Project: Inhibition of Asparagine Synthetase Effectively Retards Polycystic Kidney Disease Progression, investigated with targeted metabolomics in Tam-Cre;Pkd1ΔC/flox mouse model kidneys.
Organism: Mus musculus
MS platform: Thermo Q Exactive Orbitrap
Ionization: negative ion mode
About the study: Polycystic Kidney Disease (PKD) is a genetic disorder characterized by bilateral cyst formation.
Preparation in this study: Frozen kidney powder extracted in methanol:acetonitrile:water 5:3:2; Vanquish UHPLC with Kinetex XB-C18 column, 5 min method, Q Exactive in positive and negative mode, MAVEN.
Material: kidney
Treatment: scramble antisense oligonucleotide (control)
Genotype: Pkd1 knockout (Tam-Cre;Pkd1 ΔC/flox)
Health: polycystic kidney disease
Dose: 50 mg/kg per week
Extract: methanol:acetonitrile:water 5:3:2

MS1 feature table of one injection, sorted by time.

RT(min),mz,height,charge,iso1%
0.66,73.567,5.3e5,-,-
0.66,312.999,5.2e5,-,-
0.66,298.114,5.0e5,-,-
0.66,373.149,4.4e5,-,-
0.66,288.076,4.1e5,-,-
0.66,410.127,3.7e5,-,-
0.66,269.088,3.3e5,-,-
0.66,159.030,3.1e5,-,-
0.66,496.180,2.8e5,-,-
0.66,202.072,2.5e5,-,-
0.66,127.051,2.4e5,-,-
0.66,739.267,2.2e5,-,-
0.66,482.164,2.0e5,-,-
0.66,85.004,1.9e5,-,-
0.66,753.283,1.7e5,-,-
0.66,271.104,1.6e5,-,-
0.66,290.092,1.5e5,-,-
0.66,174.088,1.3e5,-,-
0.66,65.015,1.2e5,-,-
0.66,84.009,1.0e5,-,-
0.66,436.159,9.3e4,-,-
0.66,174.955,6.9e4,-,-
0.66,75.009,7.2e5,-,-
0.66,206.103,7.1e5,-,-
0.66,285.113,5.1e5,-,-
0.66,220.119,5.0e5,-,-
0.66,423.030,4.6e5,-,-
0.66,227.077,4.5e5,-,-
0.66,116.047,3.7e5,-,-
0.66,177.040,3.5e5,-,-
0.66,223.046,3.4e5,-,-
0.66,131.035,3.2e5,-,-
0.66,146.082,3.2e5,-,-
0.66,149.046,3.0e5,-,-
0.66,327.141,1.8e5,-,-
0.66,91.004,1.7e5,-,-
0.66,396.128,1.6e5,-,-
0.66,121.992,1.3e5,-,-
0.66,463.206,1.3e5,-,-
0.66,173.082,6.5e5,-,-
0.66,176.093,5.9e5,-,-
0.66,162.077,3.1e5,-,-
0.66,72.993,1.7e5,-,-
0.66,120.013,1.3e5,-,-
0.67,174.077,3.8e5,-,-
0.67,225.099,3.7e5,-,-
0.67,269.125,3.4e5,-,-
0.67,203.104,3.4e5,-,-
0.67,341.109,2.7e5,-,-
0.67,307.151,1.8e5,-,-
0.67,245.012,5.8e5,-,-
0.67,117.056,5.2e5,-,-
0.67,223.082,4.3e5,-,-
0.67,142.051,3.3e5,-,-
0.67,163.061,2.2e5,-,-
0.67,299.136,2.0e5,-,-
0.67,187.109,1.7e5,-,-
0.67,238.021,1.5e5,-,-
0.67,87.045,1.4e5,-,-
0.68,383.114,7.4e5,-,-
0.68,201.113,5.6e5,-,-
0.68,335.135,5.4e5,-,-
0.68,447.093,5.1e5,-,-
0.68,320.092,5.0e5,-,-
0.68,175.025,5.0e5,-,-
0.68,112.052,4.8e5,-,-
0.68,295.065,4.2e5,-,-
0.68,85.030,4.1e5,-,-
0.68,209.067,4.0e5,-,-
0.68,129.056,3.8e5,-,-
0.68,392.073,3.4e5,-,-
0.68,233.030,3.2e5,-,-
0.68,215.092,3.1e5,-,-
0.68,216.124,2.9e5,-,-
0.68,185.082,2.9e5,-,-
0.68,115.040,2.8e5,-,-
0.68,271.004,2.6e5,-,-
0.68,171.103,2.6e5,-,-
0.68,137.036,2.5e5,-,-
0.68,279.995,2.3e5,-,-
0.68,168.078,2.3e5,-,-
0.68,261.134,2.2e5,-,-
0.68,143.071,1.8e5,-,-
0.68,195.033,1.7e5,-,-
0.68,83.014,1.5e5,-,-
0.68,115.076,1.4e5,-,-
0.68,93.021,1.4e5,-,-
0.68,228.049,7.2e5,-,-
0.68,134.047,6.3e5,-,-
0.68,212.090,6.3e5,-,-
0.68,219.015,5.1e5,-,-
0.68,266.089,4.5e5,-,-
0.68,184.059,3.2e5,-,-
0.68,242.065,3.0e5,-,-
0.68,222.098,2.6e5,-,-
0.68,145.014,2.2e5,-,-
0.68,198.050,1.6e5,-,-
0.69,384.104,5.3e5,-,-
0.69,100.934,4.8e5,-,-
0.69,130.944,4.3e5,-,-
